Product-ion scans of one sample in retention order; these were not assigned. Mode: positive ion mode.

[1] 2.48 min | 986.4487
- 70-100%: 986.4474
- 30-70%: 357.2121, 758.2984
- 10-30%: 229.1543, 258.1108, 339.2052, 358.2142, 482.1948, 483.1783, 500.2118, 501.1938, 611.2477, 612.2297, 630.2369, 740.2888, 757.3090, 759.2897
- 0-10%: 355.1315, 371.1646, 629.2368, 739.2946, 759.3272

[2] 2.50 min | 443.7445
- 70-100%: 217.1165, 235.1171
- 30-70%: 314.1697, 363.1778
- 10-30%: 86.0971, 102.0556, 110.0721, 129.1016, 169.1363, 183.1486, 197.1302, 199.1047, 213.1236, 215.1380, 226.1211, 227.1022, 229.1569, 256.1651, 266.1176, 298.1686, 316.1794, 342.1862

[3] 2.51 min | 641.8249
- 70-100%: 314.1708
- 10-30%: 201.1224, 217.1208, 221.0718, 244.1296, 315.1807, 332.1497, 573.3165
- 0-10%: 147.0770, 149.0868, 203.0950, 241.1213, 254.1033, 269.1072, 279.1632, 296.1653, 341.1921, 397.1709, 414.1573, 524.1762, 545.2392, 574.3041

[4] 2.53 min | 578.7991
- 70-100%: 217.1180
- 30-70%: 314.1718
- 10-30%: 218.1236, 245.1301, 315.1755, 363.1797, 578.8007
- 0-10%: 110.0699, 120.0639, 226.1146, 235.1208, 244.1355, 266.1283, 331.1614, 350.1335, 350.2054, 354.1755, 428.2289, 429.2185, 575.2745, 576.2877, 577.2712

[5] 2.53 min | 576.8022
- 70-100%: 217.1194
- 30-70%: 314.1721
- 10-30%: 245.1275, 331.1592, 428.2153, 575.2812
- 0-10%: 120.0813, 215.1408, 218.1232, 226.1161, 227.1277, 229.1549, 230.1138, 231.1109, 246.1314, 315.1750, 332.1396, 332.1609, 350.1330, 354.1740, 429.2133, 468.2471

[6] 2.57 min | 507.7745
- 70-100%: 314.1709
- 30-70%: 217.1173
- 10-30%: 266.1235, 296.1604, 315.1745, 474.2062
- 0-10%: 110.0719, 147.1133, 155.0901, 195.1084, 199.1104, 218.1211, 235.1209, 244.1667, 316.1714, 328.6927, 346.1567, 363.1764, 473.2222, 476.2630, 477.2618, 491.2350

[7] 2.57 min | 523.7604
- 70-100%: 314.1706
- 30-70%: 217.1189
- 10-30%: 211.1433, 315.1731
- 0-10%: 110.0726, 147.0758, 195.1140, 199.0710, 199.1076, 213.1179, 217.0831, 218.1201, 244.0978, 244.1240, 245.1108, 269.1631, 308.2044, 316.1764, 328.1590, 346.1941, 463.2389, 522.2303

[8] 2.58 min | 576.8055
- 70-100%: 217.1183
- 10-30%: 245.1290, 314.1718, 575.2806
- 0-10%: 218.1225, 226.1183, 231.0988, 244.1305, 266.1264, 315.1709, 330.2018, 331.1603, 354.1747, 355.1756, 428.2136, 470.2132

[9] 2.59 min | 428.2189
- 70-100%: 217.1179, 269.1071, 397.1621
- 30-70%: 101.0698, 110.0722, 183.1492, 199.1071, 211.1429, 266.1255, 296.1595, 314.1722, 363.1741, 380.1690
- 10-30%: 166.0621, 196.0905, 215.1373, 235.1145, 241.1098, 252.0812, 276.1064, 380.6724, 391.1724

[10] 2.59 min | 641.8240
- 70-100%: 314.1712
- 10-30%: 217.1174, 269.1052, 315.1711
- 0-10%: 147.0761, 166.0607, 235.1213, 244.1275, 266.1283, 270.1063, 296.1262, 296.1602, 297.1627, 316.1790, 363.1736, 380.1643, 397.1627, 398.1717, 524.3022, 631.2854, 632.2890, 641.8276

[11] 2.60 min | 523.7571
- 70-100%: 217.1183
- 30-70%: 314.1704
- 10-30%: 218.1229, 245.1102, 315.1744
- 0-10%: 130.0845, 133.0599, 147.0745, 148.0599, 183.1482, 199.1064, 211.1465, 213.1250, 217.0786, 231.0961, 244.0952, 244.1289, 244.1607, 283.1340, 297.1469, 327.1666, 490.2853

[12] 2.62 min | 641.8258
- 70-100%: 314.1704
- 10-30%: 217.1173, 244.1246, 269.1075, 315.1719, 397.1609, 640.3176
- 0-10%: 116.0685, 148.0569, 195.1152, 203.0984, 211.1445, 212.1050, 213.1331, 218.1226, 230.1124, 235.1176, 297.0013, 524.3170, 573.3042, 638.3000, 639.3057

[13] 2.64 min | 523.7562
- 70-100%: 217.1182
- 10-30%: 201.1218, 244.0941, 244.1288, 245.1131, 314.1718
- 0-10%: 86.0969, 129.1018, 133.0614, 148.0605, 198.0886, 199.1091, 218.1197, 229.1180, 231.0977, 246.1171, 315.1709, 358.1565, 359.1223, 443.2140, 472.2737, 490.2823

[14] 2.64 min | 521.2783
- 70-100%: 217.1180
- 30-70%: 245.1134
- 10-30%: 201.1230, 229.1187, 244.0924
- 0-10%: 129.0673, 129.1026, 133.0619, 199.1103, 216.0994, 218.1195, 230.1205, 231.0959, 242.1858, 244.1302, 246.1140, 314.1683, 346.1628, 358.1579, 443.2147, 444.2190, 490.2892

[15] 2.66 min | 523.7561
- 70-100%: 217.1171
- 30-70%: 245.1127
- 10-30%: 201.1235, 218.1213, 229.1179, 244.0918
- 0-10%: 129.1019, 133.0607, 199.1081, 216.0955, 230.1191, 242.1876, 244.1276, 246.1166, 259.0900, 314.1726, 341.2159, 344.1817, 358.1545, 359.1213, 443.2143, 474.2361

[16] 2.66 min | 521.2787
- 70-100%: 217.1188, 245.1139
- 30-70%: 201.1231, 229.1174
- 10-30%: 129.1007, 199.1096, 244.0933, 443.2153
- 0-10%: 84.0807, 102.0537, 133.0615, 218.1189, 230.1156, 231.1000, 242.1851, 244.1283, 246.1184, 259.0958, 314.1708, 358.1596, 359.1203, 456.2068

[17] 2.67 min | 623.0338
- 70-100%: 540.0043, 623.0312
- 30-70%: 477.9889
- 10-30%: 393.9695, 455.9838, 475.9916, 558.0175
- 0-10%: 185.0925, 289.9418, 331.9527, 351.9623, 395.9638, 413.9748, 415.9706, 437.2015, 457.9818, 541.0095

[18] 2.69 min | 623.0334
- 70-100%: 540.0089, 623.0395
- 30-70%: 477.9940
- 10-30%: 351.9628, 393.9723, 413.9796, 415.9726, 455.9861, 475.9945, 541.0133, 558.0215
- 0-10%: 185.0957, 269.9370, 289.9449, 331.9548, 437.2113, 457.9878

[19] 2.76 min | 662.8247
- 70-100%: 203.1027
- 30-70%: 231.0940, 268.1635, 385.2433
- 10-30%: 110.0709, 116.0695, 204.1040, 215.1378, 217.0784, 229.1215, 254.1293, 279.0847, 300.1594, 314.1664, 346.1211, 386.2531, 435.2258, 463.2210, 475.1762, 609.3398, 662.8224
- 0-10%: 141.0707

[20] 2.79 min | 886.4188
- 70-100%: 263.1385, 670.3399
- 10-30%: 116.0708, 120.0800, 244.1274, 264.1393, 324.1582, 504.2480, 522.2217, 630.3263, 653.3137, 671.3318, 886.4153
- 0-10%: 215.1384, 231.0981, 345.1412, 573.2879, 626.3439, 672.3584, 869.3955, 870.3306, 883.3265

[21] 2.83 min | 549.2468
- 70-100%: 244.1289
- 10-30%: 211.1449, 229.1550
- 0-10%: 147.0769, 183.1485, 215.1376, 227.1014, 241.0843, 258.1095, 261.1218, 310.2145, 343.1973, 369.1417, 440.2476, 463.2544, 475.2539, 493.2641

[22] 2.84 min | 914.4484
- 70-100%: 914.4465
- 30-70%: 698.3373
- 10-30%: 699.3405
- 0-10%: 217.1227, 227.1032, 229.1575, 244.1234, 314.1689, 344.1791, 355.1583, 356.1687, 456.2131, 460.2350, 468.2417, 585.2490, 586.2570, 662.8210, 670.3440, 671.3388, 680.3210, 700.3442, 800.4556

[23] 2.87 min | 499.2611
- 70-100%: 217.1175, 314.1709
- 30-70%: 474.2095
- 10-30%: 296.1592, 315.1728, 346.1507, 363.1754, 446.2135, 475.2116
- 0-10%: 110.0708, 191.0822, 195.1101, 199.1081, 213.1229, 218.1240, 226.1176, 266.1258, 272.1365, 318.1573, 328.6802, 364.1779, 456.2012

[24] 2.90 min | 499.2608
- 70-100%: 217.1178, 314.1701
- 30-70%: 474.2092
- 10-30%: 266.1249, 296.1600, 315.1723, 346.1495, 363.1779, 446.2109, 475.2093
- 0-10%: 110.0712, 195.1132, 199.1089, 218.1217, 230.1128, 302.1618, 328.6758, 329.1790, 447.2157, 456.1998, 476.2110, 476.2566

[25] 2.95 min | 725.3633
- 70-100%: 314.1704
- 10-30%: 147.0790, 217.1133, 230.1118, 244.1297, 315.1765, 437.2075, 723.3573
- 0-10%: 202.0977, 208.0801, 229.1197, 277.1031, 326.1331, 408.1791, 408.2009, 429.2149, 519.7307, 619.3377, 622.0336, 693.3046, 722.3116, 723.8436

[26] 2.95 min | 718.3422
- 70-100%: 244.1277
- 30-70%: 504.2418
- 10-30%: 217.1184, 230.1135, 245.1305, 314.1703, 326.1657, 441.2277, 505.2581, 716.3635, 718.3450
- 0-10%: 211.1413, 217.0820, 233.1233, 245.1121, 310.1742, 332.1545, 360.2002, 473.2361, 506.2394, 612.2944, 716.2932

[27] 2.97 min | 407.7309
- 70-100%: 217.1181
- 30-70%: 159.0772, 183.1497, 211.1435
- 10-30%: 139.1210, 184.1525, 187.0712, 197.1272, 199.1077, 215.1380, 216.1238, 218.1248, 244.1276, 286.1390, 294.1832, 311.1952, 312.1914
- 0-10%: 147.0773, 167.1169, 169.1333, 262.1368, 284.1259

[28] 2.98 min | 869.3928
- 70-100%: 522.2171
- 30-70%: 296.1244, 324.1560, 437.2436, 523.2210, 635.3004, 670.3399, 671.3248
- 10-30%: 230.1137, 244.1251, 296.1545, 314.1730, 325.1570, 348.1753, 365.1826, 409.2451, 438.2432, 494.2222, 585.3259, 636.3026, 672.3339, 851.3636

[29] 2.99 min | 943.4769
- 70-100%: 730.3599
- 30-70%: 731.3646, 943.4716
- 10-30%: 230.1156, 284.1249, 397.2038, 496.2783, 610.3220, 625.3179, 709.3893, 710.3856, 838.4236
- 0-10%: 186.1216, 244.1266, 369.2126, 398.2108, 497.2375, 497.2842, 582.3247, 611.3271, 732.3702, 925.4622

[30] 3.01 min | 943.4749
- 70-100%: 730.3617
- 30-70%: 731.3658, 943.4693
- 10-30%: 211.1443, 230.1172, 284.1270, 369.2056, 397.2045, 496.2817, 610.3188, 709.3928, 732.3702, 838.4294
- 0-10%: 116.0711, 183.1423, 214.1193, 326.1987, 376.1799, 497.2617, 611.3210, 625.3235, 710.3955

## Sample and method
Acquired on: maXis
Setting: bioreactor
Treatment: Cholic acid
Time: 24 h
Dataset: Bile Acid Bioreactor Samples
Tags: Bile Acids
